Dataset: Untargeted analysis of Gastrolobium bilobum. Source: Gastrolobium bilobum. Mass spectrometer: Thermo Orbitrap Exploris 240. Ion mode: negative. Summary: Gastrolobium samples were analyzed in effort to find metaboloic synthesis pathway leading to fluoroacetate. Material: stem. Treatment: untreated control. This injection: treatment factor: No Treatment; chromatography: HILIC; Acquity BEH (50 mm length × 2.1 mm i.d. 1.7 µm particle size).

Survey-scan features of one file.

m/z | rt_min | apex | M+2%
669.1679 | 1.45 | 9.8e4 | -
98.9068 | 1.45 | 9.1e4 | -
345.0960 | 1.46 | 1.2e5 | -
423.1121 | 1.46 | 6.9e4 | -
88.0040 | 1.46 | 6.0e4 | -
227.0595 | 1.46 | 7.1e4 | -
147.0664 | 1.46 | 5.2e4 | -
301.0171 | 1.46 | 4.7e4 | -
68.9957 | 1.47 | 1.9e5 | -
266.0854 | 1.47 | 4.7e4 | -
165.0226 | 1.47 | 1.4e5 | -
191.0198 | 1.47 | 1.3e5 | -
441.1403 | 1.47 | 5.3e4 | -
385.1141 | 1.47 | 5.2e4 | -
343.0672 | 1.47 | 4.8e4 | -
659.1383 | 1.48 | 3.9e5 | 29
69.2409 | 1.48 | 8.5e4 | -
389.0953 | 1.48 | 5.6e4 | -
361.0730 | 1.48 | 1.2e5 | -
210.8842 | 1.48 | 5.6e4 | -
216.0877 | 1.48 | 4.5e4 | -
294.9820 | 1.48 | 4.5e4 | -
371.1019 | 1.48 | 1.2e5 | -
355.1037 | 1.48 | 9.5e4 | -
388.0921 | 1.48 | 3.5e5 | -
363.0699 | 1.48 | 6.2e4 | -
439.0898 | 1.48 | 6.2e4 | -
204.0877 | 1.49 | 1.2e5 | -
77.0044 | 1.49 | 2.2e5 | -
80.0016 | 1.49 | 5.6e4 | -
267.0834 | 1.49 | 4.8e4 | -
297.0769 | 1.49 | 6.2e4 | -
450.1616 | 1.50 | 1.8e5 | -
126.9050 | 1.50 | 1.2e5 | -
311.0563 | 1.50 | 8.5e4 | -
216.8770 | 1.50 | 8.7e4 | -
423.1429 | 1.50 | 5.8e4 | -
178.9775 | 1.50 | 5.2e4 | -
195.8554 | 1.50 | 5.0e4 | -
235.0822 | 1.51 | 8.1e4 | -
